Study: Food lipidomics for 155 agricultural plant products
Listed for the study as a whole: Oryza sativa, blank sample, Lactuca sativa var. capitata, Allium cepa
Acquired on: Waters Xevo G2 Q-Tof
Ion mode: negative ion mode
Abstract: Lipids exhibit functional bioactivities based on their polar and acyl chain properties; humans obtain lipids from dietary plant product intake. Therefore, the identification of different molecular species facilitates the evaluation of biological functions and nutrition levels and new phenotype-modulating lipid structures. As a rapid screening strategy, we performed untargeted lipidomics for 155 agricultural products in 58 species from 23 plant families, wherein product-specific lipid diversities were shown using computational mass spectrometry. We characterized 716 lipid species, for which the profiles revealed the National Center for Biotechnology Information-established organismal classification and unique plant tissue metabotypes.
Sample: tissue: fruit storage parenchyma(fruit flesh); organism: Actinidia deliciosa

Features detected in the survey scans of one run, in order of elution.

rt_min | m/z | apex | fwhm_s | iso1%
8.21 | 219.849 | 3.2e2 | 1 | -
8.21 | 106.040 | 9.9e1 | 3 | -
8.22 | 180.837 | 4.6e2 | 2 | -
8.22 | 187.941 | 1.5e2 | 2 | -
8.22 | 319.228 | 1.0e2 | 3 | -
8.23 | 133.012 | 3.3e2 | 3 | -
8.23 | 891.685 | 1.2e2 | 1 | -
8.23 | 150.068 | 1.1e2 | 1 | -
8.23 | 257.823 | 1.0e2 | 2 | -
8.24 | 219.850 | 3.1e2 | 2 | -
8.24 | 174.960 | 1.6e2 | 2 | -
8.25 | 671.461 | 5.2e2 | 1 | -
8.25 | 136.054 | 3.1e2 | 2 | -
8.25 | 669.451 | 2.7e2 | 7 | -
8.25 | 162.839 | 2.0e2 | 1 | -
8.25 | 121.044 | 1.0e2 | 2 | -
8.25 | 322.715 | 1.9e2 | 1 | -
8.25 | 195.810 | 1.9e2 | 4 | -
8.25 | 114.997 | 1.7e2 | 1 | -
8.25 | 300.207 | 1.6e2 | 2 | -
8.25 | 107.023 | 1.5e2 | 1 | -
8.26 | 697.483 | 4.5e2 | 3 | -
8.27 | 145.935 | 1.4e2 | 2 | -
8.27 | 917.719 | 2.7e2 | 3 | -
8.27 | 219.846 | 4.9e2 | 4 | -
8.28 | 915.718 | 3.9e2 | 3 | -
8.28 | 257.819 | 3.4e2 | 1 | -
8.28 | 144.880 | 3.4e2 | 2 | -
8.28 | 197.812 | 3.1e2 | 3 | -
8.28 | 255.823 | 2.3e2 | 2 | -
8.28 | 209.082 | 2.0e2 | 1 | -
8.28 | 319.228 | 1.7e2 | 3 | -
8.28 | 101.935 | 1.3e2 | 1 | -
8.29 | 696.466 | 4.2e2 | 1 | -
8.29 | 221.843 | 3.7e2 | 4 | -
8.29 | 124.052 | 1.1e2 | 2 | -
8.29 | 102.933 | 9.6e1 | 2 | -
8.29 | 195.813 | 1.9e2 | 6 | -
8.29 | 221.846 | 1.9e2 | 3 | -
8.29 | 146.964 | 1.3e2 | 1 | -
8.30 | 669.462 | 2.0e2 | 2 | -
8.30 | 239.066 | 1.3e2 | 1 | -
8.30 | 133.016 | 4.2e2 | 7 | -
8.30 | 698.481 | 1.4e2 | 1 | -
8.30 | 134.895 | 1.7e2 | 2 | -
8.31 | 671.469 | 3.5e2 | 4 | -
8.31 | 142.882 | 2.3e2 | 4 | -
8.31 | 231.933 | 1.9e2 | 2 | -
8.31 | 136.049 | 1.2e2 | 3 | -
8.31 | 133.012 | 2.9e2 | 2 | -
8.31 | 925.747 | 2.0e2 | 2 | -
8.32 | 125.032 | 2.9e2 | 2 | -
8.32 | 669.444 | 2.3e2 | 2 | -
8.32 | 137.036 | 3.3e2 | 2 | -
8.32 | 148.053 | 2.2e2 | 1 | -
8.32 | 146.881 | 1.5e2 | 3 | -
8.32 | 434.623 | 4.1e2 | 2 | -
8.32 | 257.824 | 3.5e2 | 2 | -
8.33 | 699.497 | 1.4e2 | 2 | -
8.33 | 698.493 | 1.1e2 | 2 | -
8.34 | 917.706 | 2.2e2 | 2 | -
8.34 | 107.023 | 1.2e2 | 2 | -
8.35 | 320.712 | 3.4e2 | 1 | -
8.35 | 134.032 | 2.2e2 | 3 | -
8.35 | 696.448 | 2.2e2 | 2 | -
8.36 | 124.053 | 1.7e2 | 3 | -
8.36 | 157.929 | 1.2e2 | 3 | -
8.36 | 144.880 | 4.0e2 | 1 | -
8.36 | 300.205 | 2.4e2 | 1 | -
8.36 | 102.937 | 1.6e2 | 1 | -
8.37 | 693.447 | 3.8e2 | 1 | -
8.37 | 670.449 | 1.3e2 | 2 | -
8.37 | 158.977 | 4.3e2 | 5 | -
8.37 | 118.038 | 2.0e2 | 2 | -
8.37 | 696.465 | 1.6e2 | 2 | -
8.37 | 255.825 | 1.6e2 | 2 | -
8.38 | 133.012 | 3.0e2 | 1 | -
8.38 | 320.717 | 2.8e2 | 1 | -
8.38 | 669.461 | 2.4e2 | 4 | -
8.39 | 671.475 | 3.9e2 | 3 | -
8.39 | 199.805 | 1.7e2 | 6 | -
8.39 | 257.815 | 2.8e2 | 1 | -
8.39 | 279.906 | 2.2e2 | 2 | -
8.39 | 221.848 | 2.2e2 | 2 | -
8.39 | 142.881 | 2.5e2 | 1 | -
8.40 | 115.005 | 1.9e2 | 1 | -
8.40 | 699.486 | 1.4e2 | 2 | -
8.41 | 197.809 | 3.4e2 | 5 | -
8.42 | 144.881 | 4.4e2 | 3 | -
8.42 | 195.814 | 3.2e2 | 1 | -
8.42 | 148.053 | 2.2e2 | 2 | -
8.42 | 162.846 | 4.0e2 | 1 | -
8.42 | 102.931 | 1.9e2 | 2 | -
8.42 | 106.042 | 1.2e2 | 3 | -
8.43 | 115.922 | 1.4e2 | 2 | -
8.43 | 695.465 | 4.6e2 | 3 | -
8.44 | 146.965 | 3.1e2 | 3 | -
8.44 | 673.476 | 1.6e2 | 2 | -
8.44 | 322.708 | 2.0e2 | 3 | -
8.44 | 169.047 | 1.2e2 | 3 | -
8.45 | 320.717 | 2.3e2 | 3 | -
8.45 | 124.057 | 2.3e2 | 2 | -
8.45 | 136.051 | 1.8e2 | 5 | -
8.45 | 693.449 | 1.5e2 | 3 | -
8.45 | 111.013 | 3.9e2 | 3 | -
8.45 | 326.713 | 1.1e2 | 3 | -
8.46 | 137.027 | 1.6e2 | 2 | -
8.47 | 322.722 | 2.2e2 | 3 | -
8.47 | 255.819 | 1.2e2 | 2 | -
8.48 | 187.942 | 2.0e2 | 4 | -
8.48 | 101.934 | 1.9e2 | 2 | -
8.48 | 318.719 | 2.2e2 | 2 | -
8.48 | 146.959 | 2.2e2 | 3 | -
8.48 | 192.026 | 2.0e2 | 2 | -
8.48 | 146.879 | 1.6e2 | 2 | -
8.48 | 182.837 | 1.4e2 | 2 | -
8.48 | 673.479 | 1.0e2 | 2 | -
8.49 | 319.220 | 3.0e2 | 2 | -
8.49 | 148.052 | 1.5e2 | 1 | -
8.49 | 758.469 | 1.1e2 | 2 | -
8.50 | 219.850 | 3.1e2 | 3 | -
8.50 | 221.843 | 2.2e2 | 3 | -
8.50 | 197.807 | 4.4e2 | 2 | -
8.50 | 123.059 | 2.4e2 | 4 | -
8.50 | 199.809 | 1.5e2 | 4 | -
8.51 | 136.055 | 1.5e2 | 2 | -
8.51 | 734.459 | 1.5e2 | 2 | -
8.51 | 669.450 | 2.8e2 | 2 | 55
8.51 | 673.494 | 1.3e2 | 1 | -
8.52 | 322.718 | 3.7e2 | 4 | -
8.53 | 697.474 | 2.8e2 | 4 | -
8.53 | 696.469 | 2.8e2 | 3 | -
8.53 | 257.824 | 1.8e2 | 3 | -
8.53 | 144.883 | 4.0e2 | 6 | -
8.53 | 300.212 | 1.8e2 | 3 | -
8.53 | 125.033 | 1.3e2 | 1 | -
8.54 | 133.013 | 3.0e2 | 2 | -
8.54 | 134.036 | 1.9e2 | 4 | -
8.54 | 324.718 | 2.2e2 | 2 | -
8.54 | 144.923 | 1.3e2 | 3 | -
8.55 | 123.057 | 3.1e2 | 1 | -
8.55 | 691.430 | 1.2e2 | 1 | -
8.55 | 160.973 | 1.1e2 | 1 | -
8.56 | 111.009 | 5.0e2 | 3 | -
8.56 | 195.811 | 2.9e2 | 1 | -
8.56 | 279.919 | 2.7e2 | 2 | -
8.56 | 121.041 | 1.6e2 | 1 | -
8.56 | 693.451 | 3.2e2 | 1 | -
8.56 | 101.934 | 2.7e2 | 3 | -
8.57 | 243.896 | 1.3e2 | 3 | -
8.57 | 146.964 | 2.4e2 | 1 | -
8.58 | 124.048 | 1.8e2 | 3 | -
8.59 | 673.468 | 1.3e2 | 4 | -
8.59 | 151.049 | 9.4e1 | 2 | -
8.59 | 142.882 | 4.1e2 | 1 | -
8.60 | 199.807 | 3.8e2 | 2 | -
8.60 | 101.934 | 2.4e2 | 1 | -
8.60 | 159.972 | 1.3e2 | 2 | -
8.61 | 111.011 | 3.2e2 | 2 | -
8.61 | 195.815 | 2.2e2 | 4 | -
8.61 | 758.443 | 1.2e2 | 2 | -
8.61 | 243.949 | 1.2e2 | 3 | -
8.61 | 129.020 | 1.6e2 | 2 | -
8.61 | 699.493 | 2.8e2 | 2 | -
8.61 | 107.026 | 1.0e2 | 3 | -
8.61 | 138.018 | 1.0e2 | 2 | -
8.62 | 691.437 | 1.2e2 | 3 | -
8.62 | 172.050 | 2.4e2 | 1 | -
8.62 | 116.928 | 1.3e2 | 3 | -
8.63 | 197.810 | 2.7e2 | 8 | -
8.63 | 130.040 | 2.1e2 | 3 | -
8.63 | 183.008 | 1.6e2 | 1 | -
8.63 | 134.036 | 1.7e2 | 2 | -
8.63 | 320.717 | 4.3e2 | 2 | -
8.63 | 121.044 | 2.0e2 | 3 | -
8.63 | 182.839 | 9.3e1 | 2 | -
8.64 | 673.468 | 1.6e2 | 1 | -
8.64 | 300.208 | 2.5e2 | 1 | -
8.65 | 106.041 | 3.4e2 | 2 | -
8.65 | 324.709 | 2.2e2 | 2 | -
8.66 | 117.043 | 2.2e2 | 1 | -
8.66 | 671.473 | 4.5e2 | 1 | 63
8.66 | 123.058 | 1.5e2 | 1 | -
8.67 | 144.881 | 4.8e2 | 5 | -
8.67 | 142.882 | 2.1e2 | 1 | -
8.67 | 146.959 | 1.4e2 | 2 | -
8.67 | 195.814 | 3.4e2 | 1 | -
8.67 | 162.895 | 2.4e2 | 2 | -
8.67 | 322.713 | 2.0e2 | 2 | -
8.68 | 107.025 | 1.2e2 | 3 | -
8.68 | 669.452 | 4.5e2 | 1 | -
8.68 | 697.472 | 3.1e2 | 3 | -
8.68 | 693.446 | 2.5e2 | 6 | -
8.68 | 696.464 | 2.2e2 | 3 | -
8.69 | 137.034 | 2.6e2 | 1 | -
8.69 | 138.066 | 1.8e2 | 2 | -
8.69 | 219.848 | 4.0e2 | 3 | -
8.69 | 695.454 | 2.7e2 | 2 | -
8.69 | 257.819 | 1.6e2 | 2 | -
8.69 | 113.001 | 1.3e2 | 2 | -
8.70 | 121.036 | 2.3e2 | 2 | -
8.70 | 673.479 | 1.5e2 | 3 | -
8.70 | 173.007 | 1.3e2 | 2 | -
8.71 | 187.934 | 1.7e2 | 2 | -
8.71 | 159.975 | 2.8e2 | 2 | -
8.71 | 123.059 | 2.0e2 | 2 | -
8.71 | 127.050 | 9.4e1 | 2 | -
8.72 | 195.814 | 4.3e2 | 2 | -
8.72 | 221.837 | 3.0e2 | 2 | -
8.72 | 146.879 | 1.7e2 | 3 | -
8.74 | 669.460 | 2.2e2 | 4 | -
8.74 | 221.845 | 2.0e2 | 3 | -
8.74 | 320.715 | 3.3e2 | 2 | -
8.74 | 199.804 | 1.0e2 | 2 | -
8.74 | 130.042 | 9.7e1 | 4 | -
8.75 | 133.016 | 3.3e2 | 4 | -
8.75 | 182.844 | 1.5e2 | 2 | -
8.75 | 133.012 | 4.1e2 | 2 | -
8.75 | 137.037 | 1.6e2 | 2 | -
8.75 | 111.010 | 3.8e2 | 1 | -
8.75 | 671.460 | 2.9e2 | 2 | -
8.76 | 219.848 | 2.3e2 | 2 | -
8.77 | 120.055 | 1.3e2 | 1 | -
8.78 | 697.480 | 2.0e2 | 1 | -
8.78 | 142.884 | 4.0e2 | 1 | -
8.78 | 136.053 | 2.0e2 | 1 | -
8.78 | 160.846 | 1.3e2 | 1 | -
8.78 | 138.023 | 1.3e2 | 3 | -
8.78 | 159.982 | 1.2e2 | 2 | -
8.79 | 699.502 | 1.8e2 | 2 | -
8.79 | 199.809 | 1.7e2 | 5 | -
8.79 | 144.882 | 4.5e2 | 5 | -
8.80 | 115.003 | 1.5e2 | 4 | -
8.80 | 106.045 | 1.5e2 | 1 | -
8.82 | 197.809 | 4.6e2 | 4 | -
8.82 | 669.441 | 1.4e2 | 2 | -
8.82 | 124.051 | 1.0e2 | 2 | -
8.82 | 127.052 | 1.5e2 | 2 | -
8.82 | 199.802 | 2.9e2 | 1 | -
8.82 | 195.813 | 2.9e2 | 3 | -
8.82 | 173.011 | 1.2e2 | 3 | -
8.83 | 671.468 | 4.5e2 | 3 | -
8.84 | 695.470 | 4.3e2 | 4 | -
8.84 | 161.895 | 1.3e2 | 2 | -
8.84 | 121.043 | 1.2e2 | 5 | -
8.84 | 669.451 | 2.3e2 | 4 | -
8.84 | 107.024 | 3.2e2 | 2 | -
8.84 | 239.127 | 1.4e2 | 4 | -
8.85 | 219.845 | 3.4e2 | 2 | -
8.85 | 696.483 | 1.4e2 | 1 | -
8.85 | 131.033 | 2.4e2 | 1 | -
8.85 | 150.065 | 1.8e2 | 2 | -
8.85 | 134.894 | 1.0e2 | 3 | -
8.85 | 146.878 | 1.0e2 | 4 | -
8.86 | 322.715 | 3.5e2 | 2 | -
8.86 | 699.496 | 1.1e2 | 2 | -
8.86 | 124.050 | 2.3e2 | 1 | -
8.86 | 134.034 | 1.6e2 | 3 | -
8.86 | 136.044 | 1.0e2 | 1 | -
8.87 | 123.055 | 2.4e2 | 2 | -
8.87 | 133.016 | 3.4e2 | 3 | -
8.87 | 138.023 | 1.9e2 | 3 | -
8.87 | 226.899 | 2.1e2 | 2 | -
8.88 | 187.945 | 1.8e2 | 2 | -
8.88 | 697.489 | 3.4e2 | 2 | -
8.88 | 142.881 | 1.7e2 | 5 | -
8.88 | 115.005 | 1.5e2 | 2 | -
8.89 | 221.848 | 2.1e2 | 1 | -
8.89 | 672.473 | 2.0e2 | 2 | -
8.89 | 219.844 | 4.9e2 | 2 | -
8.89 | 201.962 | 1.2e2 | 3 | -
8.89 | 162.840 | 2.2e2 | 2 | -
8.90 | 115.921 | 1.9e2 | 2 | -
8.92 | 120.060 | 1.5e2 | 1 | -
8.92 | 182.838 | 1.3e2 | 3 | -
8.92 | 322.719 | 4.6e2 | 5 | -
8.92 | 146.969 | 2.1e2 | 2 | -
8.92 | 693.435 | 1.4e2 | 3 | -
8.92 | 243.951 | 3.5e2 | 2 | -
8.93 | 695.468 | 4.8e2 | 2 | -
8.93 | 142.881 | 2.4e2 | 3 | -
8.94 | 700.507 | 1.2e2 | 2 | -
8.94 | 125.034 | 9.4e1 | 3 | -
8.94 | 146.963 | 2.0e2 | 2 | -
8.94 | 669.444 | 1.5e2 | 1 | -
8.94 | 221.839 | 1.2e2 | 2 | -
8.94 | 144.884 | 4.1e2 | 1 | -
8.94 | 139.005 | 1.4e2 | 2 | -
8.95 | 699.495 | 2.0e2 | 2 | -
8.95 | 324.718 | 3.8e2 | 1 | -
8.95 | 121.042 | 2.1e2 | 2 | -
8.95 | 136.052 | 1.5e2 | 3 | -
8.96 | 696.467 | 2.2e2 | 6 | -
8.96 | 101.934 | 1.9e2 | 1 | -
8.96 | 693.453 | 2.6e2 | 2 | -
8.97 | 142.884 | 3.3e2 | 2 | -
8.97 | 159.980 | 2.3e2 | 1 | -
8.97 | 300.205 | 2.0e2 | 1 | -
8.97 | 157.931 | 1.5e2 | 2 | -
8.97 | 134.031 | 9.5e1 | 2 | -
8.97 | 133.013 | 3.1e2 | 1 | -
8.97 | 320.712 | 3.0e2 | 1 | -
8.98 | 319.227 | 1.6e2 | 6 | -
8.98 | 127.049 | 1.6e2 | 3 | -
8.98 | 148.052 | 1.6e2 | 4 | -
8.99 | 124.054 | 3.1e2 | 1 | -
8.99 | 221.841 | 2.5e2 | 2 | -
8.99 | 320.720 | 2.0e2 | 2 | -
8.99 | 192.021 | 1.5e2 | 2 | -
8.99 | 182.047 | 9.9e1 | 3 | -
8.99 | 111.009 | 4.9e2 | 1 | -
8.99 | 146.967 | 3.1e2 | 3 | -
9.00 | 122.034 | 1.2e2 | 2 | -
9.00 | 187.943 | 1.5e2 | 2 | -
9.01 | 669.442 | 2.8e2 | 3 | -
9.01 | 671.474 | 2.6e2 | 1 | 67
9.01 | 157.932 | 3.2e2 | 2 | -
9.01 | 133.018 | 3.0e2 | 1 | -
9.02 | 143.032 | 1.4e2 | 1 | -
9.02 | 697.485 | 2.8e2 | 3 | -
9.02 | 123.057 | 2.0e2 | 2 | -
9.02 | 156.894 | 1.8e2 | 1 | -
9.03 | 146.969 | 2.6e2 | 2 | -
9.03 | 106.041 | 2.2e2 | 3 | -
9.03 | 300.211 | 2.2e2 | 2 | -
9.03 | 199.808 | 2.7e2 | 4 | -
9.03 | 144.060 | 1.5e2 | 2 | -
9.04 | 485.292 | 1.5e2 | 2 | -
9.05 | 197.809 | 4.0e2 | 2 | -
9.05 | 201.955 | 1.1e2 | 2 | -
9.05 | 142.887 | 4.0e2 | 1 | -
9.06 | 116.927 | 1.3e2 | 1 | -
9.06 | 133.014 | 2.9e2 | 3 | -
9.06 | 226.898 | 9.8e1 | 2 | -
9.06 | 219.847 | 3.0e2 | 2 | -
9.06 | 134.035 | 1.7e2 | 2 | -
9.07 | 322.715 | 3.2e2 | 4 | -
9.07 | 195.811 | 3.6e2 | 4 | -
9.07 | 139.006 | 1.5e2 | 2 | -
9.07 | 187.944 | 1.4e2 | 2 | -
9.08 | 157.927 | 3.8e2 | 1 | -
9.08 | 148.051 | 2.0e2 | 1 | -
9.08 | 144.025 | 1.4e2 | 2 | -
9.09 | 286.758 | 1.8e2 | 2 | -
9.09 | 101.934 | 2.1e2 | 3 | -
9.10 | 697.466 | 2.2e2 | 1 | -
9.11 | 320.714 | 3.6e2 | 4 | -
9.11 | 146.967 | 3.5e2 | 3 | -
9.12 | 144.881 | 4.3e2 | 6 | -
9.12 | 324.714 | 2.9e2 | 2 | -
9.12 | 159.980 | 2.2e2 | 3 | -
9.12 | 199.806 | 2.1e2 | 6 | -
9.12 | 672.467 | 1.9e2 | 2 | -
9.12 | 106.039 | 1.5e2 | 3 | -
9.12 | 699.511 | 1.4e2 | 2 | -
9.12 | 297.981 | 1.1e2 | 2 | -
9.13 | 243.954 | 1.7e2 | 2 | -
9.14 | 107.023 | 4.5e2 | 2 | -
9.14 | 221.844 | 1.5e2 | 2 | -
9.14 | 671.472 | 5.1e2 | 2 | 44
9.14 | 124.049 | 1.9e2 | 2 | -
9.14 | 697.485 | 2.7e2 | 5 | -
9.14 | 139.055 | 1.3e2 | 2 | -
9.15 | 197.808 | 4.3e2 | 2 | -
9.15 | 319.232 | 2.1e2 | 4 | -
9.15 | 192.020 | 2.1e2 | 2 | -
9.16 | 133.013 | 3.5e2 | 2 | -
9.17 | 110.022 | 1.0e2 | 3 | -
9.17 | 115.003 | 1.1e2 | 3 | -
9.17 | 201.953 | 1.0e2 | 3 | -
9.18 | 695.469 | 3.8e2 | 8 | -
9.18 | 288.761 | 1.3e2 | 3 | -
9.18 | 693.456 | 2.6e2 | 2 | -
9.18 | 142.879 | 2.1e2 | 3 | -
9.18 | 300.204 | 1.6e2 | 2 | -
9.18 | 134.033 | 1.6e2 | 2 | -
9.19 | 158.890 | 1.6e2 | 2 | -
9.19 | 299.205 | 4.7e2 | 2 | -
9.20 | 320.719 | 3.3e2 | 3 | -
9.21 | 156.895 | 1.0e2 | 4 | -
9.21 | 106.042 | 1.2e2 | 3 | -
9.22 | 144.883 | 3.0e2 | 2 | -
9.22 | 320.714 | 4.5e2 | 2 | -
9.22 | 669.444 | 1.8e2 | 3 | -
9.22 | 133.016 | 1.6e2 | 4 | -
9.23 | 115.921 | 1.3e2 | 2 | -
9.23 | 319.230 | 1.3e2 | 2 | -
9.23 | 693.433 | 1.1e2 | 2 | -
9.23 | 111.007 | 4.5e2 | 2 | -
9.23 | 695.479 | 4.0e2 | 2 | -
9.23 | 672.470 | 2.1e2 | 2 | -
9.23 | 124.050 | 1.6e2 | 4 | -
9.24 | 159.973 | 4.9e2 | 1 | -
9.24 | 219.841 | 3.4e2 | 2 | -
9.24 | 123.056 | 2.2e2 | 2 | -
9.25 | 139.006 | 3.7e2 | 3 | -
9.25 | 111.010 | 2.7e2 | 1 | -
9.25 | 231.931 | 2.0e2 | 2 | -
9.26 | 696.477 | 1.7e2 | 2 | -
9.26 | 127.051 | 1.2e2 | 2 | -
